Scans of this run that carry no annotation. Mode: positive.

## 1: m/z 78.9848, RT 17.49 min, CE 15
{"Mz": [63.2941], "intensity": [1.000]}

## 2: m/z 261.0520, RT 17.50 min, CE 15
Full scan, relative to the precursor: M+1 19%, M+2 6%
{"Mz": [135.0072, 179.0181, 138.9492, 254.0612, 135.1201, 261.0503, 112.0660, 146.9531, 158.9563, 200.9987], "intensity": [1.000, 0.766, 0.644, 0.496, 0.488, 0.420, 0.398, 0.375, 0.353, 0.323]}

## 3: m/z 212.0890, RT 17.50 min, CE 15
{"Mz": [138.9503, 78.9849, 193.1643, 154.9594, 132.0449, 136.0857, 126.0953, 126.0495, 158.0548, 176.0718], "intensity": [1.000, 0.909, 0.807, 0.670, 0.523, 0.477, 0.464, 0.351, 0.284, 0.284]}

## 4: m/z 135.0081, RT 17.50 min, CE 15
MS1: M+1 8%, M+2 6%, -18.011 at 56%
{"Mz": [99.0645, 62.9927], "intensity": [1.000, 0.523]}

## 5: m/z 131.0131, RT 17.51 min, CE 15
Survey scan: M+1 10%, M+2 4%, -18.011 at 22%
{"Mz": [78.9842, 113.0030, 79.1387], "intensity": [1.000, 0.800, 0.250]}

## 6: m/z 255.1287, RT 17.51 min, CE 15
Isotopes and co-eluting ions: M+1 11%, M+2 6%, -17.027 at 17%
{"Mz": [138.9475, 156.9570, 202.0854, 238.1047, 202.0807, 237.1203, 118.0810, 174.9841, 157.9577, 196.9416], "intensity": [1.000, 0.497, 0.425, 0.376, 0.303, 0.263, 0.205, 0.159, 0.155, 0.151]}

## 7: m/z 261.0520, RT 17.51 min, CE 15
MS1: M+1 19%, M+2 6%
{"Mz": [138.9497, 162.9854, 164.9632, 123.0215, 122.9567, 182.9906, 176.0739, 134.9553, 78.9858, 167.2137], "intensity": [1.000, 0.780, 0.532, 0.196, 0.195, 0.180, 0.164, 0.160, 0.152, 0.148]}

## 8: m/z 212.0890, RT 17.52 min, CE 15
{"Mz": [78.9842, 126.9657, 79.9846, 122.9527, 176.0700, 125.0918, 138.9503, 172.1136, 142.9591, 212.0900], "intensity": [1.000, 0.346, 0.274, 0.190, 0.183, 0.170, 0.144, 0.124, 0.118, 0.118]}

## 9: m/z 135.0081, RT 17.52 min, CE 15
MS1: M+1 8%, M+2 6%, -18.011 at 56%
{"Mz": [95.0577, 62.9914, 135.0073, 104.9991], "intensity": [1.000, 0.405, 0.395, 0.381]}

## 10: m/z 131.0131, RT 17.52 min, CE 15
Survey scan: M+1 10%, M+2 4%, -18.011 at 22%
{"Mz": [131.0148], "intensity": [1.000]}

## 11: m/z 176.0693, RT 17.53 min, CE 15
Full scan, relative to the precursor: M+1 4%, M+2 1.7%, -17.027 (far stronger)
{"Mz": [135.0085, 159.0438, 78.9846, 116.9988, 62.9906, 124.0123, 98.0694, 113.0023, 92.9175, 80.0364], "intensity": [1.000, 0.682, 0.655, 0.625, 0.457, 0.345, 0.341, 0.336, 0.284, 0.246]}

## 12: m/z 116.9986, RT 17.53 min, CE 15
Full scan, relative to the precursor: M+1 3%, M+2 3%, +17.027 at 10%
{"Mz": [81.4610, 63.6948, 112.3473, 81.6478], "intensity": [1.000, 0.307, 0.281, 0.150]}

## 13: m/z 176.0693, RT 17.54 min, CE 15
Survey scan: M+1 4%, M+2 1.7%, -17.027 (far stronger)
{"Mz": [135.0077, 159.0432, 116.9986, 113.0033, 78.9866, 78.9831, 131.0147, 129.0334, 170.0896, 87.0266], "intensity": [1.000, 0.956, 0.663, 0.597, 0.477, 0.383, 0.381, 0.343, 0.265, 0.200]}

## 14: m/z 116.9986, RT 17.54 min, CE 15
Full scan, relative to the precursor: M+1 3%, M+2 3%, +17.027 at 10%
{"Mz": [116.9969], "intensity": [1.000]}

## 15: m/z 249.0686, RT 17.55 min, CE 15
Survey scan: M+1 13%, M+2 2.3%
{"Mz": [113.8422, 107.9590, 190.9795, 158.9535, 249.0684, 243.8513, 67.0541, 106.9368, 111.0878, 216.0807], "intensity": [1.000, 0.515, 0.442, 0.297, 0.273, 0.194, 0.182, 0.164, 0.133, 0.127]}

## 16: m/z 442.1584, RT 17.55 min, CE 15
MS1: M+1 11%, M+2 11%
{"Mz": [159.0440, 169.0728, 148.1095, 97.9604, 161.0446, 419.0895, 64.9728, 270.1238, 177.0520, 201.1992], "intensity": [1.000, 0.238, 0.212, 0.203, 0.183, 0.165, 0.159, 0.159, 0.156, 0.150]}

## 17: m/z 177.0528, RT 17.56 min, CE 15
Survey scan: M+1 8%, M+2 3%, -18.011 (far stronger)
{"Mz": [159.0452, 78.9850, 116.9986, 62.9905, 107.0150, 89.0025, 135.0034, 75.0281, 98.9710, 131.0147], "intensity": [1.000, 0.619, 0.562, 0.503, 0.368, 0.301, 0.209, 0.183, 0.182, 0.178]}

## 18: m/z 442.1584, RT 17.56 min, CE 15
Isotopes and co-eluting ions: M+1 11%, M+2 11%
{"Mz": [202.2478, 159.0421, 177.0539, 158.9756, 135.0098, 115.0186, 353.4169, 118.0017, 136.0147, 103.0201], "intensity": [1.000, 0.732, 0.497, 0.398, 0.235, 0.162, 0.158, 0.155, 0.144, 0.134]}

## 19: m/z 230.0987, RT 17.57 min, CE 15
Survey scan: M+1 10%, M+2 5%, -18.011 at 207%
{"Mz": [113.0045, 138.9836, 78.9838, 106.9591, 159.0424, 62.9889, 109.0267, 160.0393, 70.0638, 126.0985], "intensity": [1.000, 0.550, 0.517, 0.417, 0.283, 0.232, 0.214, 0.208, 0.200, 0.192]}

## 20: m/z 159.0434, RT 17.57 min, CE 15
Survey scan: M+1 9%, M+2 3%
{"Mz": [117.0012, 113.0036, 149.1779, 118.0372, 67.9145, 73.9353, 112.9385, 120.8724, 91.0709, 111.0257], "intensity": [1.000, 0.864, 0.776, 0.500, 0.491, 0.474, 0.466, 0.465, 0.423, 0.423]}

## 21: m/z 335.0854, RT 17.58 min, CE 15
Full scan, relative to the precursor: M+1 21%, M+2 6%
{"Mz": [138.9485, 122.9545, 219.0072, 156.9587, 190.9770, 261.0515, 164.9628, 162.9847, 159.0441, 200.9974], "intensity": [1.000, 0.401, 0.350, 0.261, 0.251, 0.246, 0.232, 0.175, 0.168, 0.151]}

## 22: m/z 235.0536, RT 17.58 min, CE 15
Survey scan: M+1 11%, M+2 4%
{"Mz": [138.9462, 156.9592, 202.0832, 139.9485, 122.9545, 221.0047, 138.9516, 116.9988, 190.9817, 194.9729], "intensity": [1.000, 0.873, 0.477, 0.469, 0.440, 0.433, 0.364, 0.315, 0.308, 0.256]}

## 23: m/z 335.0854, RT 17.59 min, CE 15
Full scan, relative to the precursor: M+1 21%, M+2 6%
{"Mz": [138.9486, 261.0533, 219.0072, 190.9773, 122.9540, 159.0452, 164.9644, 162.9841, 156.9581, 202.9792], "intensity": [1.000, 0.380, 0.353, 0.307, 0.278, 0.238, 0.190, 0.172, 0.172, 0.122]}

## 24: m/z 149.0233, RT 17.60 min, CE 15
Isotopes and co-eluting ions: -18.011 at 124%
{"Mz": [79.9958, 149.0245, 73.0970, 92.1278, 134.1788, 128.9452, 107.0276, 89.9969, 94.9616, 90.0305], "intensity": [1.000, 0.817, 0.807, 0.570, 0.559, 0.548, 0.547, 0.462, 0.462, 0.452]}

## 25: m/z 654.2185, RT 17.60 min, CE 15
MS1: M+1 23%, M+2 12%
{"Mz": [159.0432, 315.7753, 177.0545, 335.0811, 627.1442, 468.3549, 362.9028, 224.8591, 641.4114, 432.5297], "intensity": [1.000, 0.548, 0.355, 0.206, 0.153, 0.142, 0.134, 0.126, 0.111, 0.108]}

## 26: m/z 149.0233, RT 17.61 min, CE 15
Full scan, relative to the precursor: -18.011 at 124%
{"Mz": [93.9980, 77.0050, 137.0829, 132.0996, 61.0062, 78.9860, 79.0738, 135.0289], "intensity": [1.000, 0.846, 0.769, 0.731, 0.720, 0.654, 0.654, 0.539]}

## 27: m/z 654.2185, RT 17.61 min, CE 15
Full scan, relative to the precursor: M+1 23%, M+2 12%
{"Mz": [87.0243, 159.0441, 177.0515, 177.0567, 196.1894, 179.0541, 160.0411, 161.0435, 335.0915, 159.0396], "intensity": [1.000, 0.582, 0.496, 0.243, 0.159, 0.155, 0.142, 0.131, 0.127, 0.126]}

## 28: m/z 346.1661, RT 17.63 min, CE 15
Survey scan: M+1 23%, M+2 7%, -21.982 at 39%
{"Mz": [346.1657, 122.9544, 261.0523, 138.9470, 138.9509, 151.1059, 190.9787, 136.0837, 219.0089, 164.9630], "intensity": [1.000, 0.265, 0.190, 0.184, 0.138, 0.131, 0.113, 0.098, 0.097, 0.092]}

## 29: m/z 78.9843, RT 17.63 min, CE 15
{"Mz": [62.8118, 71.9401, 60.5615, 60.3627, 54.9885], "intensity": [1.000, 0.314, 0.258, 0.207, 0.172]}

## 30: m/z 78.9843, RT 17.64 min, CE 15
{"Mz": [78.4491], "intensity": [1.000]}

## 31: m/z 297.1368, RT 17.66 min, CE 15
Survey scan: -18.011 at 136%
{"Mz": [104.8659, 92.9560, 264.7292, 202.0824, 281.1431, 107.9711, 99.0506, 52.9162, 216.8005, 243.9706], "intensity": [1.000, 0.956, 0.938, 0.848, 0.777, 0.661, 0.641, 0.634, 0.581, 0.581]}

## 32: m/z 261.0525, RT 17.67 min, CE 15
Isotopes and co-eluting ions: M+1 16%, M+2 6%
{"Mz": [156.9603, 71.0010, 122.9558, 146.9891, 253.2965, 147.8702, 138.9484, 189.0040, 124.0941, 79.0101], "intensity": [1.000, 0.804, 0.687, 0.595, 0.570, 0.528, 0.511, 0.461, 0.444, 0.427]}

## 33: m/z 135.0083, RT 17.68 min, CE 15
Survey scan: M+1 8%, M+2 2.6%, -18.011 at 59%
{"Mz": [120.4645, 62.9903, 107.0142, 105.0004], "intensity": [1.000, 0.659, 0.392, 0.380]}

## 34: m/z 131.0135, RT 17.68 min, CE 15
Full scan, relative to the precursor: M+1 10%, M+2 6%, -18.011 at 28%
{"Mz": [51.0785, 62.9902, 77.0057, 78.9841], "intensity": [1.000, 0.879, 0.515, 0.455]}

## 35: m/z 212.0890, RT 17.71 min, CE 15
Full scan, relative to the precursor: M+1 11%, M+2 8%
{"Mz": [156.9581, 127.0847, 176.0658, 78.9874, 173.0870, 119.0133, 159.0418, 62.9915, 112.0200, 135.0086], "intensity": [1.000, 0.957, 0.913, 0.895, 0.891, 0.870, 0.783, 0.761, 0.739, 0.696]}

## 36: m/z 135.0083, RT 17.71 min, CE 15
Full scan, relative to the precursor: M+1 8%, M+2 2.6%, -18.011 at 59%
{"Mz": [92.0470, 135.0099, 132.9941], "intensity": [1.000, 0.903, 0.485]}

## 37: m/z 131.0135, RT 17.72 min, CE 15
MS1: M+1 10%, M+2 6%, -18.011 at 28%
{"Mz": [105.0025], "intensity": [1.000]}

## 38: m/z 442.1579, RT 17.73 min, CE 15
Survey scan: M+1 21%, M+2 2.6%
{"Mz": [159.0428, 329.9894, 428.2478, 375.7307, 225.8888, 216.2012, 323.1873, 170.2036, 246.1475, 222.8574], "intensity": [1.000, 0.307, 0.298, 0.227, 0.203, 0.199, 0.182, 0.177, 0.170, 0.168]}

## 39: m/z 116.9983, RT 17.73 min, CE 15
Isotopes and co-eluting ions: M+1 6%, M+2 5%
{"Mz": [57.1214, 72.9224, 60.3786, 84.4158], "intensity": [1.000, 0.246, 0.178, 0.144]}

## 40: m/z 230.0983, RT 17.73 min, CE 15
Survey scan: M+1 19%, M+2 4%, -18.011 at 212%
{"Mz": [159.0436, 78.9868, 135.0100, 161.0214, 103.0180, 116.9970, 170.0704, 173.0048, 91.0551, 123.0883], "intensity": [1.000, 0.397, 0.259, 0.125, 0.120, 0.103, 0.103, 0.103, 0.095, 0.095]}

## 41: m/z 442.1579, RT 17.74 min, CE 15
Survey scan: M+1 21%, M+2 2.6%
{"Mz": [159.0437, 78.9863, 135.0099, 160.0494, 214.9999, 308.1794, 177.0543, 196.0243, 315.2506, 158.9729], "intensity": [1.000, 0.695, 0.461, 0.376, 0.376, 0.270, 0.249, 0.212, 0.207, 0.196]}

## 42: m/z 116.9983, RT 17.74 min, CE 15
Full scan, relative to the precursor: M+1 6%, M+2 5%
{"Mz": [82.2891, 100.9924, 83.0646], "intensity": [1.000, 1.000, 0.947]}

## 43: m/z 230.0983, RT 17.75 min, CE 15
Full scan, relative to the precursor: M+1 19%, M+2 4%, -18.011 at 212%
{"Mz": [159.0415, 78.9859, 170.0236, 116.9989, 141.0340, 131.0131, 158.9735, 171.0157, 159.0471, 138.8742], "intensity": [1.000, 0.574, 0.525, 0.500, 0.488, 0.378, 0.366, 0.317, 0.294, 0.269]}

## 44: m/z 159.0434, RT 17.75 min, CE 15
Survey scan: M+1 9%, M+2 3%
{"Mz": [159.0429, 101.9456, 156.8937, 116.9975, 86.0457, 123.8434, 61.0654, 138.1714, 101.0022, 109.1499], "intensity": [1.000, 0.750, 0.620, 0.590, 0.570, 0.480, 0.470, 0.470, 0.427, 0.420]}

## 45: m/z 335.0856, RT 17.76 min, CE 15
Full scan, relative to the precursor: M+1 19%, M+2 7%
{"Mz": [138.9490, 261.0524, 122.9547, 219.0080, 164.9630, 162.9838, 159.0441, 190.9785, 156.9594, 200.9976], "intensity": [1.000, 0.475, 0.423, 0.415, 0.368, 0.245, 0.239, 0.219, 0.198, 0.160]}

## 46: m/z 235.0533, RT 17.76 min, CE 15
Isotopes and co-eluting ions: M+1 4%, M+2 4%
{"Mz": [138.9498, 123.9572, 124.9686, 122.9525, 159.0580, 164.1089, 139.9502, 158.9547, 86.9862, 190.9720], "intensity": [1.000, 0.291, 0.162, 0.155, 0.140, 0.104, 0.097, 0.097, 0.086, 0.086]}

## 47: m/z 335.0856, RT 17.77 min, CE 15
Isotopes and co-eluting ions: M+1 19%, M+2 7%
{"Mz": [138.9484, 219.0078, 261.0529, 156.9587, 122.9542, 200.9981, 162.9835, 164.9640, 190.9776, 159.0434], "intensity": [1.000, 0.328, 0.321, 0.298, 0.277, 0.195, 0.180, 0.148, 0.139, 0.120]}

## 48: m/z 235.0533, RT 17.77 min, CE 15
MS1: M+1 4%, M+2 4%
{"Mz": [138.9482, 78.9848, 187.0473, 156.9567, 219.0054, 195.9732, 195.1530, 106.9397, 111.0072, 146.9517], "intensity": [1.000, 0.416, 0.215, 0.201, 0.150, 0.147, 0.146, 0.126, 0.105, 0.102]}

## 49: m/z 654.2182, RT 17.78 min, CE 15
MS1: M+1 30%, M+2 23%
{"Mz": [159.0419, 177.0540, 160.0439, 135.0088, 468.7899, 131.0147, 200.1125, 402.7650, 532.8437, 505.2331], "intensity": [1.000, 0.340, 0.230, 0.217, 0.204, 0.179, 0.179, 0.170, 0.167, 0.157]}

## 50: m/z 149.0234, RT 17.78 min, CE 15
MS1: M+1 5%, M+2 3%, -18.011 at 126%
{"Mz": [141.4973, 93.0019, 77.0046, 149.0258, 55.7867], "intensity": [1.000, 0.113, 0.084, 0.058, 0.053]}

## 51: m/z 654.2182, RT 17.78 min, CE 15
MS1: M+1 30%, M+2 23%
{"Mz": [159.0455, 177.0533, 360.1768, 160.0423, 129.0361, 218.7814, 98.8882, 261.0492, 590.6540, 589.2956], "intensity": [1.000, 0.509, 0.382, 0.364, 0.336, 0.336, 0.318, 0.309, 0.273, 0.255]}

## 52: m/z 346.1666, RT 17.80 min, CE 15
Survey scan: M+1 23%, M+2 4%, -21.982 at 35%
{"Mz": [346.1669, 138.9484, 261.0521, 219.0076, 200.9972, 122.9555, 151.1092, 328.1588, 137.1066, 165.1236], "intensity": [1.000, 0.279, 0.268, 0.254, 0.170, 0.161, 0.123, 0.102, 0.083, 0.073]}

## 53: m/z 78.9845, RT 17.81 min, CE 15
{"Mz": [55.6775], "intensity": [1.000]}

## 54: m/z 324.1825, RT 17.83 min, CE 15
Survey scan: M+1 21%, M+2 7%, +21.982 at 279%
{"Mz": [99.0797, 132.8987, 90.0684, 127.8521, 307.1597, 185.1214, 130.8310, 254.8536, 213.9689, 97.0747], "intensity": [1.000, 0.943, 0.927, 0.887, 0.774, 0.637, 0.589, 0.524, 0.516, 0.506]}

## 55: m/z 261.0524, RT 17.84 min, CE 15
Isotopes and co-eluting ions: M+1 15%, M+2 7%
{"Mz": [245.9184, 138.9489, 122.9541, 159.9526, 61.9036, 229.0158, 163.8002, 155.1221, 104.9440, 95.9241], "intensity": [1.000, 0.284, 0.199, 0.136, 0.113, 0.109, 0.094, 0.083, 0.082, 0.080]}

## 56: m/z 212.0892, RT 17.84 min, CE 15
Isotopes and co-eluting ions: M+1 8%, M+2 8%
{"Mz": [176.0711, 122.9574, 78.9842, 168.1365, 140.9651, 104.9454, 132.0442, 194.1225, 138.9480, 111.0901], "intensity": [1.000, 0.579, 0.578, 0.571, 0.506, 0.299, 0.299, 0.253, 0.162, 0.156]}

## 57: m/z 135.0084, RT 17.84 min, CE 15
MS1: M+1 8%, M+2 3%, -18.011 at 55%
{"Mz": [70.8765, 119.9849], "intensity": [1.000, 0.909]}

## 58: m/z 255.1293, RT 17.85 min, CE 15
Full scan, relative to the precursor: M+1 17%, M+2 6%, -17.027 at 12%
{"Mz": [138.9493, 116.9986, 78.9846, 156.9585, 202.0847, 238.1071, 198.0612, 138.0899, 237.2257, 155.0296], "intensity": [1.000, 0.260, 0.220, 0.188, 0.169, 0.162, 0.149, 0.118, 0.108, 0.105]}

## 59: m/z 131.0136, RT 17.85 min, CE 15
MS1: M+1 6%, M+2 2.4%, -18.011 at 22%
{"Mz": [82.8641, 50.9780, 78.9851], "intensity": [1.000, 0.566, 0.283]}

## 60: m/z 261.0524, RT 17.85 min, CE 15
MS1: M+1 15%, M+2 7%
{"Mz": [162.9846, 148.9673, 138.9459, 227.0773, 145.9748, 185.0393, 179.8807, 138.9520, 104.9435, 124.9503], "intensity": [1.000, 0.818, 0.668, 0.658, 0.564, 0.555, 0.461, 0.459, 0.442, 0.385]}

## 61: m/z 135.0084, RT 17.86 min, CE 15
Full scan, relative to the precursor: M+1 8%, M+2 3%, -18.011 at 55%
{"Mz": [108.9319], "intensity": [1.000]}

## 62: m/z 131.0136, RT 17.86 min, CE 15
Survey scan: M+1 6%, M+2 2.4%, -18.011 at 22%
{"Mz": [78.9864], "intensity": [1.000]}

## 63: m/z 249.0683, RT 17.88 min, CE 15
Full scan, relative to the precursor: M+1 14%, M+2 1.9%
{"Mz": [97.9993, 156.1732, 135.0938, 70.0475, 138.9506, 114.9994, 180.0479, 194.9271, 143.0556, 117.8851], "intensity": [1.000, 1.000, 0.980, 0.902, 0.866, 0.754, 0.744, 0.744, 0.720, 0.695]}

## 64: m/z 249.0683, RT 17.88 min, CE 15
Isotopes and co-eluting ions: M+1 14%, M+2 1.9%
{"Mz": [63.0741, 138.9486, 164.1157, 122.9560, 149.9424, 156.9594, 191.0349, 77.0044, 178.0971, 124.0285], "intensity": [1.000, 0.118, 0.105, 0.098, 0.094, 0.073, 0.057, 0.055, 0.053, 0.045]}

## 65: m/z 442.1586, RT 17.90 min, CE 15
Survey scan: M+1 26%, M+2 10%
{"Mz": [159.0440, 159.0397, 53.9816, 116.9987, 78.9842, 174.0008, 440.3296, 160.0471, 124.0084, 241.8290], "intensity": [1.000, 0.792, 0.725, 0.544, 0.513, 0.500, 0.478, 0.475, 0.469, 0.469]}

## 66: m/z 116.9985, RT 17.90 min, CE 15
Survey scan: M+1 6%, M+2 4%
{"Mz": [69.0331, 61.0244, 103.9250, 81.9519], "intensity": [1.000, 0.925, 0.661, 0.617]}

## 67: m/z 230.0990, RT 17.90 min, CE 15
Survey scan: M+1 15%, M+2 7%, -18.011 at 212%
{"Mz": [159.0435, 116.9983, 133.0573, 184.1591, 119.0174, 171.0163, 164.0756, 110.0833, 185.0995, 203.0125], "intensity": [1.000, 0.340, 0.330, 0.302, 0.264, 0.245, 0.226, 0.217, 0.217, 0.217]}

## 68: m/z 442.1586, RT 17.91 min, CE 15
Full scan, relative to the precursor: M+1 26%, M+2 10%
{"Mz": [159.0438, 177.0561, 135.0126, 161.0389, 116.9990, 131.0130, 133.0313, 219.0091, 160.0463, 382.1944], "intensity": [1.000, 0.546, 0.281, 0.278, 0.241, 0.210, 0.144, 0.131, 0.108, 0.103]}

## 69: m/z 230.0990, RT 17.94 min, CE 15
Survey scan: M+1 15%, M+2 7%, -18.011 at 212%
{"Mz": [131.0144, 135.0122, 135.0076, 143.0827, 92.9809, 177.1061, 148.8223, 197.0781, 159.0459, 62.9904], "intensity": [1.000, 0.913, 0.648, 0.440, 0.410, 0.400, 0.360, 0.350, 0.320, 0.280]}

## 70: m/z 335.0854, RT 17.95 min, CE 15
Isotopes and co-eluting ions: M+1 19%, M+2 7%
{"Mz": [138.9491, 261.0526, 219.0079, 122.9557, 164.9635, 200.9974, 162.9846, 156.9585, 194.9738, 190.9802], "intensity": [1.000, 0.608, 0.523, 0.440, 0.304, 0.274, 0.254, 0.248, 0.194, 0.193]}

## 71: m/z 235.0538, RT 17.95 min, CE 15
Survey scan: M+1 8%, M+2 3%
{"Mz": [138.9497, 156.9590, 164.9595, 139.9477, 190.9812, 122.9528, 124.0586, 186.8260, 106.9610, 135.0123], "intensity": [1.000, 0.515, 0.416, 0.316, 0.304, 0.292, 0.269, 0.158, 0.129, 0.129]}

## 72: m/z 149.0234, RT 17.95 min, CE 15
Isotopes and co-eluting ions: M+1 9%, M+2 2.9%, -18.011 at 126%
{"Mz": [107.0146, 119.0162, 62.9907, 143.1663], "intensity": [1.000, 0.643, 0.571, 0.571]}

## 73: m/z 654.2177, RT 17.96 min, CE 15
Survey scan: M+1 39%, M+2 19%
{"Mz": [159.0424, 177.0549, 422.8812, 160.0447, 320.2528, 575.8524, 446.6615, 137.0059, 480.8293, 336.0852], "intensity": [1.000, 0.789, 0.396, 0.267, 0.228, 0.207, 0.198, 0.190, 0.190, 0.184]}

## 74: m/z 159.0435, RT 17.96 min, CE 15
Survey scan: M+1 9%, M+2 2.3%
{"Mz": [80.9892, 103.0204, 113.0031, 73.9904, 116.9985, 101.0055, 111.0253, 129.0286, 62.9920, 159.0446], "intensity": [1.000, 0.875, 0.785, 0.716, 0.705, 0.591, 0.590, 0.568, 0.401, 0.386]}

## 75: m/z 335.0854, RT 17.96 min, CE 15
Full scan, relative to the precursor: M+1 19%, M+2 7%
{"Mz": [138.9484, 219.0080, 122.9549, 261.0511, 156.9580, 162.9841, 164.9628, 202.9769, 139.9488, 190.9768], "intensity": [1.000, 0.506, 0.490, 0.480, 0.265, 0.251, 0.214, 0.180, 0.180, 0.179]}

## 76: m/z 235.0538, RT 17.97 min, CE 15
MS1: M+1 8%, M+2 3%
{"Mz": [138.9492, 78.9867, 105.0697, 122.9598, 158.9647, 104.9431, 140.9462, 158.0552, 194.1254, 219.0094], "intensity": [1.000, 0.519, 0.507, 0.321, 0.288, 0.276, 0.230, 0.207, 0.207, 0.207]}

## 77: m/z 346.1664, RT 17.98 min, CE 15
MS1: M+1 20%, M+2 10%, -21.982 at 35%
{"Mz": [346.1667, 138.9488, 219.0091, 162.9837, 200.9977, 122.9535, 151.1068, 328.1560, 156.9595, 164.9645], "intensity": [1.000, 0.303, 0.289, 0.230, 0.229, 0.184, 0.184, 0.167, 0.145, 0.129]}

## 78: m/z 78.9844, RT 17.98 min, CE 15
{"Mz": [71.9570, 66.2268, 61.3659, 75.2932, 54.0627, 72.3915], "intensity": [1.000, 0.541, 0.459, 0.406, 0.378, 0.378]}

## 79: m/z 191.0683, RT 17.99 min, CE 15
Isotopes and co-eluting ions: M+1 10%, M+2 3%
{"Mz": [116.9990, 115.0194, 131.0156, 103.0198, 78.9833, 77.0022, 149.0258, 103.0050, 69.0722, 141.0331], "intensity": [1.000, 0.703, 0.602, 0.291, 0.204, 0.193, 0.191, 0.184, 0.175, 0.175]}

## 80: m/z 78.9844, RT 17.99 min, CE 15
{"Mz": [56.5468], "intensity": [1.000]}

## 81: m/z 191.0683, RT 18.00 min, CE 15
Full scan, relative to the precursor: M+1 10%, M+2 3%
{"Mz": [159.0439, 150.0720, 158.0347, 78.9851, 116.9975, 149.0232, 122.0792, 129.0312, 63.9920, 133.0287], "intensity": [1.000, 0.693, 0.659, 0.646, 0.557, 0.317, 0.284, 0.273, 0.239, 0.227]}

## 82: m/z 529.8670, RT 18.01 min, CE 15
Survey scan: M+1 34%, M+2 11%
{"Mz": [267.2723, 442.0187, 490.3215, 366.3792, 484.8072, 266.8171, 73.0963, 301.3082, 405.8503, 158.0099], "intensity": [1.000, 0.800, 0.790, 0.780, 0.720, 0.710, 0.670, 0.670, 0.670, 0.660]}

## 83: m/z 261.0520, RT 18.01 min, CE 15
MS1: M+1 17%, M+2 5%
{"Mz": [138.9485, 162.9832, 79.0548, 190.9774, 146.9904, 127.9977, 104.9460, 141.9639, 189.0013, 122.9550], "intensity": [1.000, 0.910, 0.620, 0.530, 0.510, 0.490, 0.440, 0.409, 0.380, 0.330]}

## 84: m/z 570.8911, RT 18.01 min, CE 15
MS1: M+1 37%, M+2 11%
{"Mz": [58.9176, 529.8670, 478.9497, 516.9120, 283.2542, 264.7913, 470.8601, 298.6819, 346.0571, 358.8806], "intensity": [1.000, 0.791, 0.548, 0.411, 0.387, 0.355, 0.306, 0.290, 0.290, 0.290]}

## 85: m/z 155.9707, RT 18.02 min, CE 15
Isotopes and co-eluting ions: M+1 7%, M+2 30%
{"Mz": [118.0012, 78.9866, 113.0032, 129.0345, 71.0497, 78.9831, 62.9885, 127.0180, 86.9880, 103.0179], "intensity": [1.000, 0.864, 0.667, 0.611, 0.542, 0.483, 0.371, 0.361, 0.360, 0.347]}

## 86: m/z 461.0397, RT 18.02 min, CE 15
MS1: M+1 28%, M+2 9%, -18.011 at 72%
{"Mz": [407.0119, 230.9694, 174.9458, 276.9543, 234.9089, 409.0146, 332.9779, 408.0139, 188.9242, 266.9875], "intensity": [1.000, 0.865, 0.349, 0.327, 0.302, 0.256, 0.233, 0.233, 0.213, 0.163]}

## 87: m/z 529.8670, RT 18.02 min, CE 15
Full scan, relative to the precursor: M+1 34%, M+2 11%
{"Mz": [308.8389, 512.1600, 353.8936, 133.0983, 404.8913, 405.9119, 346.8915, 464.0917, 264.7897, 304.9479], "intensity": [1.000, 0.837, 0.816, 0.714, 0.714, 0.673, 0.653, 0.612, 0.592, 0.592]}

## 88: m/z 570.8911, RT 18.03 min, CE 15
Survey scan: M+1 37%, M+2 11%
{"Mz": [404.9072, 375.9077, 421.9046, 266.7882, 478.9418, 480.9389, 267.7934, 398.8478, 332.8808, 365.8719], "intensity": [1.000, 0.780, 0.683, 0.634, 0.610, 0.598, 0.488, 0.476, 0.439, 0.439]}

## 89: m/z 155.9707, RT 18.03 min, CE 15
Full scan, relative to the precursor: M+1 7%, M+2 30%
{"Mz": [131.0148, 86.9904, 71.0487, 117.0014, 113.0830, 116.9974, 85.0069, 131.0088, 145.0296, 111.0234], "intensity": [1.000, 0.759, 0.754, 0.725, 0.648, 0.609, 0.593, 0.481, 0.463, 0.388]}

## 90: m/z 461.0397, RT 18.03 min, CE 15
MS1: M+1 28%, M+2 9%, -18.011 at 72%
{"Mz": [407.0102, 230.9711, 234.9114, 174.9442, 188.9242, 266.9942, 276.9529, 248.9779, 150.9133, 210.8746], "intensity": [1.000, 0.910, 0.468, 0.306, 0.293, 0.272, 0.237, 0.230, 0.222, 0.220]}

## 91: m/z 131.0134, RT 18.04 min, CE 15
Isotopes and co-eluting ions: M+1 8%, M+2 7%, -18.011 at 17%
{"Mz": [88.9349, 69.0894, 108.8744, 122.1511, 94.0985, 110.1161, 68.9664, 97.1132, 92.9188, 107.8592], "intensity": [1.000, 0.952, 0.917, 0.845, 0.786, 0.774, 0.726, 0.679, 0.655, 0.619]}

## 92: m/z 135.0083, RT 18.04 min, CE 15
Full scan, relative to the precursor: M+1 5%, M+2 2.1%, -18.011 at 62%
{"Mz": [112.1058, 66.0353, 112.0082, 93.0019], "intensity": [1.000, 0.292, 0.143, 0.104]}

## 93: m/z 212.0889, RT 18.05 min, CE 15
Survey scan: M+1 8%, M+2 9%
{"Mz": [122.9548, 78.9848, 131.9283, 165.0309, 111.0234, 159.0446, 194.1224, 139.1216, 113.9650, 138.8485], "intensity": [1.000, 0.748, 0.571, 0.344, 0.336, 0.244, 0.244, 0.235, 0.199, 0.193]}

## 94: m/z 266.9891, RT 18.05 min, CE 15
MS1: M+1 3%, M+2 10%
{"Mz": [138.9497, 78.9835, 215.0509, 211.1797, 119.0340, 181.0279, 70.0666, 82.9767, 159.9610, 170.9108], "intensity": [1.000, 0.865, 0.558, 0.500, 0.442, 0.423, 0.394, 0.365, 0.365, 0.365]}

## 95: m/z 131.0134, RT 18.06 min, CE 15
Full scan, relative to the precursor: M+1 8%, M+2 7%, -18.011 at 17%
{"Mz": [71.0929, 119.9874], "intensity": [1.000, 0.818]}

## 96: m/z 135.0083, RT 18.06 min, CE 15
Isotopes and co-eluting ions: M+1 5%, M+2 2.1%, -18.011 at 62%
{"Mz": [135.0083], "intensity": [1.000]}

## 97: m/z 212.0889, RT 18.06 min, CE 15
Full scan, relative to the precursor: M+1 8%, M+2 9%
{"Mz": [122.9514, 78.9848, 111.9813, 140.9642, 133.9233, 132.0446, 134.0921, 78.9897, 90.9033, 93.0744], "intensity": [1.000, 0.978, 0.978, 0.978, 0.933, 0.844, 0.841, 0.800, 0.733, 0.622]}

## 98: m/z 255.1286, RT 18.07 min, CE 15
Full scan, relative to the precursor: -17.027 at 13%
{"Mz": [138.9477, 202.0830, 156.9570, 80.9804, 238.1035, 100.0756, 203.0864, 144.0766, 176.0671, 137.9867], "intensity": [1.000, 0.310, 0.307, 0.274, 0.236, 0.145, 0.118, 0.112, 0.112, 0.099]}

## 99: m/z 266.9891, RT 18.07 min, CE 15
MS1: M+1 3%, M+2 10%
{"Mz": [179.1417, 220.9879, 141.0331, 178.9761, 156.0442, 122.9549, 124.0818, 140.9625, 151.0475, 111.1155], "intensity": [1.000, 0.747, 0.570, 0.443, 0.430, 0.313, 0.266, 0.240, 0.240, 0.227]}

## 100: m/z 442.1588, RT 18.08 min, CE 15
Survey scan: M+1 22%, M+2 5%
{"Mz": [159.0413, 159.0468, 294.0495, 288.9936, 261.1966, 78.9836, 422.1426, 195.0043, 160.0468, 244.2023], "intensity": [1.000, 0.911, 0.646, 0.506, 0.495, 0.489, 0.454, 0.448, 0.412, 0.402]}

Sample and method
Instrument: Waters SYNAPT G2-S
